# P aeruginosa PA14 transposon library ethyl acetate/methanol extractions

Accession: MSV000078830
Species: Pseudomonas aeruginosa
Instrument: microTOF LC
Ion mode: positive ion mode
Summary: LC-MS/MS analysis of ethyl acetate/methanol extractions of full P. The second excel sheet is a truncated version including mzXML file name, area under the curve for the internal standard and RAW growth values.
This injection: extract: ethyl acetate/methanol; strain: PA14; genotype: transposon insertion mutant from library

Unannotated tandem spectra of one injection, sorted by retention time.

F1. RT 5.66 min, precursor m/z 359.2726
69.0703(8)  83.0869(9)  91.0483(5)  95.0868(20)  97.0621(16)
101.0584(7)  107.0921(6)  111.0728(5)  135.1152(42)  136.1183(5)
152.9959(7)  153.1248(100)  154.1330(19)  171.1398(39)  219.1764(7)
258.1589(7)  260.1701(6)  268.2931(6)  273.0752(9)  356.2467(6)

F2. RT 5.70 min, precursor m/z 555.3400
169.0443(14)  207.9805(9)  211.1274(34)  239.1586(13)  245.0168(9)
250.0914(13)  257.8827(10)  270.1760(10)  287.1132(8)  357.1884(43)
358.1909(12)  385.2165(15)  386.2323(9)  407.2720(38)  409.2949(20)
410.1679(9)  410.2871(15)  446.2886(9)  452.2739(8)  515.2158(11)
553.3339(87)  555.3461(100)

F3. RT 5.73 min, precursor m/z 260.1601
130.0630(4)  146.0627(5)  146.9606(4)  158.0657(4)  159.0610(5)
163.0570(4)  175.0611(39)  176.0601(5)  184.0833(3)  185.0445(4)
186.0548(4)  188.0687(3)  189.0720(8)  199.0878(4)  202.0939(4)
202.9920(4)  209.0854(3)  245.1075(8)  258.1521(12)  260.1631(100)

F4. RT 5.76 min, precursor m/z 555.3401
169.0527(16)  185.0097(10)  203.0101(12)  211.1322(41)  212.1286(9)
219.0164(9)  239.1606(10)  266.1614(12)  283.1526(9)  301.1047(12)
314.0943(10)  339.1335(10)  347.1745(8)  357.1885(61)  366.8889(9)
367.0843(9)  385.2190(15)  407.2893(13)  408.2655(8)  409.2912(100)
410.3026(16)  553.3354(20)

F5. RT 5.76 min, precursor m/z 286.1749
84.9625(6)  129.0497(6)  130.0671(14)  132.0446(6)  146.0561(11)
147.0667(8)  154.0605(5)  159.0770(5)  162.0817(5)  166.0577(6)
172.0829(4)  175.0625(100)  176.0690(15)  184.0863(6)  186.0562(68)
187.0575(5)  188.0684(28)  189.0743(8)  200.0723(8)  202.0863(9)
204.0832(7)  216.0925(4)

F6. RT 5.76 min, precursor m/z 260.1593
130.0599(5)  146.0586(15)  147.0610(6)  153.0179(6)  159.0521(6)
171.0559(6)  173.0793(8)  175.0617(87)  185.0444(8)  188.0778(10)
203.0611(11)  211.8781(5)  245.1016(7)  258.1440(7)  260.1630(100)

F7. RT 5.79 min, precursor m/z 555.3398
85.0271(4)  161.1336(4)  169.0462(10)  187.0578(6)  191.0139(5)
211.1341(13)  212.1333(5)  239.1615(13)  240.1676(4)  245.0369(5)
310.1682(4)  357.1858(33)  358.1902(7)  383.2444(5)  385.2149(11)
407.2780(5)  409.2904(68)  410.3008(10)  411.2263(5)  443.2599(5)
461.2686(5)  555.3475(100)

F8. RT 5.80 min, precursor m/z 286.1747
104.0471(3)  133.0573(4)  146.0732(4)  147.0670(6)  158.0656(4)
159.0609(6)  162.0467(4)  174.0534(9)  175.0621(58)  176.0605(4)
186.0565(37)  187.0652(5)  188.0708(10)  198.0834(5)  199.0786(5)
200.0692(6)  202.0795(4)  216.9554(4)  239.1459(4)  256.1661(4)
268.1266(3)  286.1777(100)

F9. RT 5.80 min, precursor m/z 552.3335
85.0308(14)  135.1165(16)  158.9939(21)  171.1366(18)  199.1686(14)
211.1288(30)  212.1379(12)  227.0894(14)  239.1630(15)  245.0351(13)
245.1085(31)  263.0396(14)  273.1348(16)  281.1182(13)  291.1396(12)
305.1219(19)  331.1436(12)  357.1835(67)  360.1681(13)  385.2267(43)
409.2899(100)  461.2779(13)

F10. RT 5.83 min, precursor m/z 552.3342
85.0297(12)  101.0586(8)  153.1259(15)  163.1545(11)  169.0474(10)
181.1577(10)  185.0073(9)  211.1303(57)  239.1621(11)  245.0301(16)
255.1202(14)  263.0381(19)  274.1299(9)  329.1235(14)  357.1863(55)
364.1711(8)  385.2195(22)  409.2946(100)  410.2881(15)  411.1980(9)
443.2717(11)  550.6377(8)

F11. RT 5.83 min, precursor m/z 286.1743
112.1031(8)  115.9416(13)  130.0671(7)  146.0604(9)  147.0609(9)
149.8100(7)  159.0718(13)  172.0779(9)  174.0549(20)  175.0600(82)
176.0623(16)  184.0745(8)  186.0549(100)  187.0527(7)  188.0682(38)
190.0811(10)  197.0870(8)  199.0624(11)  200.0691(8)  204.0922(11)
226.1100(7)  284.2045(8)

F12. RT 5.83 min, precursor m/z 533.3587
81.0712(5)  95.0834(5)  97.0999(10)  107.0854(6)  121.1041(3)
125.0950(6)  135.1178(25)  137.1288(3)  153.1272(100)  154.1289(6)
163.1476(40)  164.1508(18)  171.1373(28)  181.1580(59)  182.1593(4)
199.1680(30)  200.1771(7)  217.1807(4)  531.3884(5)

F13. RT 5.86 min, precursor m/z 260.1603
129.0657(16)  146.0547(18)  147.0685(18)  158.0574(14)  159.0644(20)
161.0524(12)  175.0635(100)  176.0675(18)  177.0767(12)  186.0629(21)
187.0558(16)  188.0695(36)  190.0809(11)  200.0689(13)  202.0845(18)
242.1515(22)  244.1693(12)  245.0964(20)  258.1419(21)

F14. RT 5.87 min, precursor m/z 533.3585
81.0660(10)  81.1061(8)  107.0881(12)  109.1000(10)  111.0834(27)
112.1165(9)  115.0715(9)  121.1039(13)  125.0962(10)  129.0874(8)
135.1165(39)  136.1154(9)  153.1274(100)  154.1276(7)  157.1531(9)
163.1458(44)  171.1371(46)  172.1406(11)  179.1438(8)  181.1568(49)
199.1643(33)  200.1654(11)

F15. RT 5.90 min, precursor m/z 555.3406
70.0644(11)  169.0462(28)  177.0125(13)  184.0656(12)  187.0580(14)
203.0189(16)  211.1306(100)  212.1160(16)  239.1609(23)  241.1706(12)
245.0325(12)  250.1416(13)  252.1620(12)  280.2956(15)  290.1994(15)
315.8473(12)  357.1795(41)  358.1838(28)  385.2167(35)  386.2285(19)
409.2876(87)  410.2946(12)

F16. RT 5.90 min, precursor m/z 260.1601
116.0445(4)  117.0698(5)  133.0424(5)  134.0589(5)  146.0614(14)
147.0685(3)  159.0687(7)  160.0833(5)  175.0613(56)  183.0639(5)
186.0517(5)  187.0874(5)  188.0651(7)  189.0805(6)  202.0845(4)
203.0552(3)  243.0948(4)  245.1863(4)  258.1329(6)  260.1641(100)

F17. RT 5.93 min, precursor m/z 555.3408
98.1011(8)  155.1461(7)  169.0692(8)  172.0744(8)  187.0701(8)
211.1288(36)  212.1378(17)  227.2040(8)  239.1664(16)  270.1881(11)
280.1038(8)  304.1650(11)  357.1853(69)  358.1815(16)  372.1697(7)
385.2184(39)  391.2847(7)  409.2888(66)  410.2998(14)  477.5605(10)
537.3507(18)  555.3490(100)

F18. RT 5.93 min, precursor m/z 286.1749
128.0540(7)  132.0372(8)  146.0640(16)  146.9141(10)  147.0628(10)
159.0597(17)  170.0652(7)  173.0792(10)  174.0617(8)  175.0644(65)
186.0545(100)  188.0683(36)  189.0793(12)  199.0966(7)  200.0871(9)
201.0711(9)  202.0938(7)  212.1006(11)  214.0919(8)  216.0924(7)
227.1367(8)  252.2634(9)

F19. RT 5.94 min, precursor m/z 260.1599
146.0557(9)  147.0741(10)  159.0688(13)  172.0827(6)  175.0608(35)
185.0876(5)  186.0511(17)  188.0678(13)  189.0326(3)  258.1523(11)
260.1624(100)

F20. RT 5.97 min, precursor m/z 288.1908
110.1075(5)  128.0466(5)  132.0882(3)  146.0618(12)  148.0734(4)
159.0741(7)  160.0670(4)  174.0530(4)  175.0625(60)  176.0665(9)
177.1274(4)  184.0741(7)  186.0509(47)  187.0572(3)  188.0734(12)
189.0772(12)  200.0782(5)  212.1066(3)  226.1192(4)  244.1292(4)
286.1815(72)  288.1934(100)

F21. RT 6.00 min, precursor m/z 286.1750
115.0507(8)  123.0120(9)  130.0666(6)  133.0420(9)  143.0761(7)
144.0383(6)  146.0988(6)  147.0681(6)  158.0570(5)  172.1072(6)
174.0549(27)  175.0628(100)  184.0932(7)  186.0541(74)  188.0673(18)
189.0745(24)  198.0808(6)  199.1048(8)  201.0794(10)  207.9982(6)
214.1284(5)  254.9830(6)

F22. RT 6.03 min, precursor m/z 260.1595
127.9167(7)  130.0667(11)  133.0495(5)  147.0663(33)  148.0749(6)
159.0633(11)  162.0487(8)  172.0739(5)  175.0615(34)  186.0510(13)
188.0672(10)  188.9662(4)  202.0793(4)  233.9787(4)  244.1634(6)
258.1515(11)  260.1628(100)

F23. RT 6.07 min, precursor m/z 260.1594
131.0647(6)  143.0764(5)  146.0576(12)  147.0685(10)  159.0686(11)
162.0570(4)  164.9504(8)  175.0588(31)  176.0653(7)  186.0599(5)
188.0746(13)  191.0840(5)  201.9485(4)  203.0551(6)  242.1415(5)
243.1543(4)  260.1622(100)

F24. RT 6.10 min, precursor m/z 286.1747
133.0571(4)  146.0591(17)  147.0659(12)  160.0591(5)  172.0743(7)
173.0791(5)  174.0532(6)  175.0623(31)  176.0645(14)  177.0259(5)
184.0719(7)  186.0534(58)  187.0494(5)  188.0687(20)  189.0805(6)
198.0732(4)  199.0605(6)  200.0752(7)  201.0781(6)  202.0807(6)
226.0811(5)  286.1789(100)

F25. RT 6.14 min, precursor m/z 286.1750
119.0715(4)  132.0372(4)  146.0655(3)  147.0690(4)  159.0646(4)
162.0573(4)  168.0761(4)  171.0642(3)  175.0615(31)  176.0641(11)
177.0599(5)  182.0908(5)  186.0556(47)  187.0546(8)  188.0678(14)
189.0726(4)  198.0995(3)  200.0673(13)  201.0711(8)  202.0879(6)
253.1044(3)  286.1776(100)

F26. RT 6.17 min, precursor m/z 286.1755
99.0503(4)  105.0377(4)  132.0645(6)  146.0601(35)  147.0633(4)
159.0689(4)  170.0653(4)  171.0642(4)  175.0635(46)  176.0651(3)
186.0540(47)  187.0587(6)  188.0705(13)  189.0774(7)  196.0683(4)
200.0732(5)  201.0712(5)  202.0840(19)  214.0892(4)  227.1176(5)
229.1104(4)  286.1786(100)

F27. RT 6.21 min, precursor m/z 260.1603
93.0604(7)  130.0710(12)  133.0564(6)  146.0616(13)  147.0631(18)
151.1550(4)  153.0259(4)  171.1310(6)  175.0607(52)  186.0535(12)
188.0677(4)  199.0878(4)  202.0849(4)  260.1635(100)

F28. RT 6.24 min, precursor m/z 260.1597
104.0535(12)  136.0664(12)  146.0594(21)  147.0662(9)  148.0674(12)
159.0688(10)  160.0753(10)  161.0445(12)  171.1225(9)  174.0448(10)
175.0622(100)  176.0689(11)  177.0306(13)  188.0706(22)  189.0805(10)
190.0723(10)  200.9445(13)  243.0253(9)  245.1664(9)  258.1441(17)

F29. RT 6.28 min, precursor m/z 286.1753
132.0735(6)  146.0600(5)  147.0659(14)  148.0749(5)  172.0824(7)
174.0613(5)  175.0638(62)  176.0710(10)  186.0556(54)  187.0587(15)
188.0660(22)  189.0714(7)  198.0901(4)  200.0727(4)  202.0800(12)
210.0905(4)  211.2007(4)  216.1013(4)  241.1306(4)  242.0025(5)
270.1859(5)  286.1779(100)

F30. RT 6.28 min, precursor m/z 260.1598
93.0724(10)  146.0599(20)  148.0749(10)  159.0685(7)  172.0824(8)
175.0622(100)  176.0579(13)  177.0565(7)  186.0945(8)  188.0648(33)
189.0714(8)  200.1047(12)  202.0842(10)  258.1515(26)

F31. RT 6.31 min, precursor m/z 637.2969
83.0520(6)  147.1161(18)  151.0173(5)  239.0507(12)  260.9876(11)
263.0361(6)  265.9594(5)  283.1164(5)  337.0236(92)  338.0295(11)
355.0205(6)  387.1719(5)  393.0853(62)  394.0891(12)  400.0324(5)
469.1125(12)  525.1813(58)  526.1754(10)  527.1912(6)  581.2418(100)
582.2458(33)  583.2519(6)

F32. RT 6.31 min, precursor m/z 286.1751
146.0652(4)  147.0692(6)  159.0639(5)  174.0530(11)  175.0574(25)
176.0694(10)  186.0539(62)  187.0585(8)  188.0729(14)  189.0803(6)
198.0924(9)  200.1057(3)  202.0934(4)  206.1550(5)  214.0542(3)
224.8080(4)  286.1773(100)

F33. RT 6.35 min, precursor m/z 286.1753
110.0739(5)  130.0618(6)  133.0494(7)  144.0460(6)  145.0499(6)
147.0657(16)  157.0010(5)  159.0722(7)  161.0844(6)  174.0565(5)
175.0596(74)  184.0738(5)  186.0518(83)  187.0574(11)  188.0662(24)
189.0849(5)  189.2027(6)  198.0950(7)  213.0850(5)  244.1723(6)
272.1970(5)  286.1794(100)

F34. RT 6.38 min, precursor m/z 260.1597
82.9125(4)  105.0306(4)  133.0493(6)  146.0632(4)  147.0681(16)
154.0597(5)  159.0660(5)  160.0700(8)  172.0792(8)  173.0785(7)
175.0615(67)  176.0786(6)  182.0986(7)  188.0720(16)  189.0724(4)
218.1108(5)  258.1479(4)  260.1635(100)

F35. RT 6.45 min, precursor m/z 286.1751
146.0587(28)  149.0854(11)  154.0763(8)  158.0576(14)  159.0609(15)
164.0596(9)  171.0643(11)  173.0625(9)  173.1296(9)  174.0534(52)
175.0630(100)  183.0641(9)  185.1138(9)  186.0537(99)  188.0712(37)
189.0720(9)  198.0906(12)  199.0632(9)  202.0899(15)  214.0979(16)
272.1996(16)  273.2021(8)

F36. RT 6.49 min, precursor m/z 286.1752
146.0610(8)  147.0652(8)  150.0598(4)  159.0664(4)  160.0673(4)
161.0446(4)  170.0599(5)  174.9543(4)  175.0620(34)  176.0605(4)
186.0564(50)  187.0527(6)  188.0702(12)  189.0787(5)  198.0995(4)
202.0757(10)  203.1009(4)  214.2132(6)  226.1196(3)  244.1696(4)
274.1194(3)  286.1790(100)

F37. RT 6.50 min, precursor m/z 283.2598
71.0495(27)  105.0246(30)  111.0797(60)  158.0576(31)  159.0689(34)
161.0446(24)  168.0927(39)  175.0637(76)  184.0859(21)  186.0574(100)
188.0707(32)  198.0995(22)  199.1236(26)  203.0918(27)  213.0766(23)
226.0948(30)  230.1923(27)

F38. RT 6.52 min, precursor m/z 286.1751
95.0445(6)  133.0498(7)  134.0590(6)  146.0625(18)  147.0609(17)
159.0630(12)  160.0715(8)  162.0491(8)  174.0580(17)  175.0616(100)
176.0662(12)  184.0744(6)  186.0531(93)  187.0634(10)  188.0753(33)
189.0718(6)  200.0690(7)  202.0845(19)  216.1080(7)  230.1825(6)
245.1243(7)  270.1865(7)

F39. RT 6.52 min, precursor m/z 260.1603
134.0590(10)  140.0582(12)  144.0388(8)  145.0811(14)  146.0577(16)
147.0691(28)  149.0074(10)  159.0447(9)  172.0743(12)  174.9576(8)
175.0617(100)  176.0689(20)  186.0427(10)  188.0696(23)  189.0806(10)
190.0723(10)  202.0846(9)  258.1398(17)

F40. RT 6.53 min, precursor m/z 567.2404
96.0850(8)  122.0740(4)  137.1317(6)  191.1988(5)  195.1766(6)
199.1775(6)  248.2441(6)  251.0398(4)  265.2534(5)  267.1045(4)
283.2596(4)  284.3011(6)  293.0515(8)  294.0601(100)  295.0680(23)
312.0639(5)  350.0185(5)  359.3458(4)  368.3552(5)  533.2538(5)
535.2133(6)  553.3250(8)

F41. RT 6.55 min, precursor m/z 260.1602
140.0431(3)  146.0577(3)  147.0699(8)  158.0574(3)  159.0446(5)
162.0815(5)  174.0616(4)  175.0626(30)  176.0734(3)  186.0580(12)
187.0525(3)  188.0736(5)  189.0842(9)  201.0800(4)  214.1104(4)
258.1547(3)  260.1639(100)

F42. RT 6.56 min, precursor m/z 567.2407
139.1018(11)  151.1469(8)  213.1787(11)  247.2467(11)  265.2533(15)
268.0219(8)  284.2903(6)  288.1962(5)  294.0616(100)  295.0710(11)
295.8426(4)  399.0645(9)  502.3194(9)  511.2446(11)  564.5213(8)
567.2474(39)

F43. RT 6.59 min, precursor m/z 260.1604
104.0507(4)  121.0903(5)  131.0651(4)  146.0544(5)  147.0643(4)
158.0579(5)  159.0650(3)  162.0595(7)  172.0747(6)  174.0537(3)
175.0647(51)  176.0654(7)  186.0535(15)  188.0675(11)  200.0695(5)
201.0806(5)  202.0903(4)  242.1622(3)  258.1597(4)  260.1637(100)

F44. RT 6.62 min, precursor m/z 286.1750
119.0715(6)  130.0670(7)  146.0538(8)  147.0630(12)  158.0575(7)
159.0688(6)  174.0533(7)  175.0617(46)  176.0603(22)  177.1040(8)
186.0549(100)  187.0578(9)  188.0704(19)  198.0842(12)  199.0965(7)
200.0711(19)  201.0764(6)  202.0746(11)  216.1078(7)  230.1147(6)
231.8488(6)  284.2859(12)

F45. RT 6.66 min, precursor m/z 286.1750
130.0524(6)  146.0589(20)  158.0574(10)  172.0826(5)  174.0539(7)
175.0632(57)  176.0688(5)  183.0639(5)  186.0522(67)  187.0520(24)
188.0719(13)  189.0717(11)  200.0742(15)  202.0907(10)  212.1098(5)
214.0824(6)  215.0908(7)  240.1324(6)  245.1065(5)  265.1183(5)
284.2995(13)  286.1779(100)

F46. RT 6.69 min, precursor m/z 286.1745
120.0751(7)  133.0498(7)  133.1013(8)  146.0655(7)  147.0626(20)
158.0575(12)  174.0503(19)  175.0642(63)  176.0774(7)  177.0683(9)
179.0757(6)  184.0658(7)  186.0524(100)  187.0526(42)  188.0722(36)
189.0735(7)  198.0905(10)  201.0711(8)  202.0868(13)  204.1104(6)
268.1682(6)  284.3063(5)

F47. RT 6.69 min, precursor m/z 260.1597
121.1040(7)  133.0572(9)  146.0686(15)  147.0671(26)  148.0752(10)
159.0608(23)  160.0672(8)  167.0200(8)  172.0660(8)  175.0612(100)
183.9447(9)  186.0487(23)  188.0701(9)  196.0682(12)  216.1111(7)
245.1166(8)  258.1522(33)

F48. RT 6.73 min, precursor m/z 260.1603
85.0973(4)  117.0558(4)  144.0767(8)  146.0596(13)  147.0696(16)
148.0748(4)  158.0571(4)  159.0717(8)  162.0567(10)  172.0739(7)
175.0621(51)  176.0700(5)  186.0504(6)  188.0719(12)  202.0867(5)
258.1497(7)  260.1634(100)

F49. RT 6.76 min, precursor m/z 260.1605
96.9486(2)  104.0464(4)  133.0491(5)  144.0763(2)  146.0546(7)
147.0693(8)  148.0708(4)  159.0617(6)  163.0477(3)  172.0702(6)
175.0608(26)  176.0713(3)  186.0558(9)  188.0687(6)  235.0810(4)
258.1475(6)  260.1616(100)

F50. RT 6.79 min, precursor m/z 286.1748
116.0510(4)  118.0231(4)  146.0587(10)  147.0657(6)  160.1124(6)
162.0540(6)  174.0527(6)  175.0612(46)  183.0838(4)  184.0704(8)
186.0537(73)  187.0582(6)  188.0723(23)  189.0766(4)  192.0629(4)
201.0794(4)  202.0872(5)  231.1207(4)  239.8058(4)  240.1514(5)
284.1876(4)  286.1768(100)

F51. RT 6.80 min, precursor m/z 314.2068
97.9934(9)  146.0523(9)  156.0838(7)  172.0821(9)  175.0616(22)
176.0801(15)  181.1538(7)  186.0646(8)  188.0712(9)  189.0975(7)
199.0772(5)  216.1010(7)  226.0900(11)  227.0879(8)  257.2578(8)
261.1059(9)  296.3332(10)  312.3584(8)  314.2098(100)

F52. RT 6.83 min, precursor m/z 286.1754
105.0310(4)  118.0650(5)  119.0714(5)  132.0444(4)  146.0576(10)
147.0674(11)  148.0674(5)  159.0687(5)  162.0571(4)  174.0547(13)
175.0624(62)  184.0853(5)  186.0541(100)  187.0495(8)  188.0697(15)
189.0785(7)  198.0876(6)  200.0762(8)  201.0702(7)  202.0833(27)
203.0825(5)  284.2975(5)

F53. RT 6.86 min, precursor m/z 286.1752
132.0441(4)  133.0495(4)  146.0624(11)  147.0724(3)  156.0760(4)
158.0491(3)  161.0684(3)  172.0739(6)  174.0554(5)  175.0601(37)
176.0633(3)  183.0635(5)  185.0785(3)  186.0545(69)  187.0566(12)
188.0688(15)  189.0730(11)  199.0870(6)  200.0684(10)  202.0790(8)
242.1015(4)  286.1775(100)

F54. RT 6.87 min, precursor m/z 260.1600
104.0662(3)  146.0574(8)  147.0617(7)  158.0731(3)  159.0646(2)
160.0668(4)  161.0441(5)  162.0487(4)  175.0603(47)  176.0605(9)
186.0611(6)  188.0706(7)  189.0889(4)  196.0766(3)  201.0796(4)
202.1113(3)  209.1399(6)  258.1462(6)  260.1619(100)

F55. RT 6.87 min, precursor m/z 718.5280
85.1032(6)  95.0815(8)  109.0998(18)  121.1037(9)  137.1314(6)
147.1224(6)  149.1472(7)  191.1807(7)  239.2341(7)  260.1685(6)
265.2527(20)  282.2751(20)  308.3052(6)  310.2978(9)  314.1950(10)
321.2848(8)  339.2784(7)  387.4349(7)  540.8154(7)  577.5182(100)
578.5156(35)  579.5452(15)

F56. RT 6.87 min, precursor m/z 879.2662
128.1427(5)  172.1146(54)  173.1123(7)  220.1681(4)  286.0292(7)
325.0662(3)  395.1514(4)  471.1010(100)  472.1042(30)  473.0992(57)
474.0917(7)  475.1076(4)  511.2003(3)  808.0799(3)

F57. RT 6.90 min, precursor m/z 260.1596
117.0142(4)  129.0507(3)  146.0578(11)  147.0679(7)  157.0806(2)
159.0650(13)  161.0437(7)  162.0528(3)  173.0867(5)  175.0612(44)
176.0650(13)  177.0590(4)  184.0649(3)  186.0625(5)  187.0517(4)
188.0677(7)  192.2128(2)  209.0749(3)  242.0415(3)  258.1886(4)
260.1614(100)

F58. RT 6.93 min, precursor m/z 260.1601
146.0572(15)  147.0627(16)  159.0679(9)  160.0827(3)  162.0565(3)
175.0609(77)  176.0677(5)  188.0664(2)  189.0842(3)  202.0748(3)
247.1256(3)  257.9636(3)  258.1489(6)  260.1635(100)

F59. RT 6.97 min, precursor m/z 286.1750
118.0677(3)  146.0602(9)  147.0605(10)  148.0671(3)  154.0625(3)
158.0571(3)  159.0726(3)  160.0346(7)  173.0871(5)  174.0548(15)
175.0608(63)  176.0676(6)  186.0554(43)  187.0592(8)  188.0697(16)
189.0748(4)  198.0900(3)  200.0669(11)  202.0907(7)  227.1076(3)
270.1753(4)  286.1780(100)

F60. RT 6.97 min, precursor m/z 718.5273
83.0868(4)  97.0996(6)  109.0988(4)  121.1037(4)  135.1235(4)
165.1631(4)  222.2252(4)  239.2379(8)  265.2541(12)  282.2747(12)
283.2791(7)  308.2947(9)  309.2941(3)  313.2675(4)  321.2848(3)
339.2934(4)  454.2911(4)  575.5059(5)  576.5109(4)  577.5162(100)
578.5194(37)  579.5228(5)

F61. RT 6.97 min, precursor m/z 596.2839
90.9813(10)  205.0762(7)  259.1529(6)  314.1837(10)  329.0894(8)
341.2250(8)  348.9452(8)  441.2081(10)  497.2684(5)  513.3931(6)
535.3299(8)  537.3079(7)  594.5161(9)  594.6404(9)  596.2858(100)

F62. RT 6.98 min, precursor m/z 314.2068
119.0851(7)  135.1161(8)  146.0420(11)  147.0731(11)  150.0515(7)
159.0845(10)  160.0507(6)  174.0528(7)  175.0634(17)  186.0423(7)
188.0647(6)  196.0677(6)  201.0615(7)  204.0643(6)  209.1030(6)
216.1387(7)  224.1106(9)  260.0594(14)  283.1730(8)  312.1979(16)
312.3447(9)  314.2096(100)

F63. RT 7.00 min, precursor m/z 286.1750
130.0631(6)  146.0595(13)  147.0658(14)  158.0630(3)  159.0684(9)
160.0748(3)  172.0739(5)  174.0581(6)  175.0609(60)  176.0657(8)
183.0548(4)  184.0765(5)  186.0545(100)  187.0635(9)  188.0694(18)
190.0799(3)  198.0844(5)  201.0705(9)  202.0839(5)
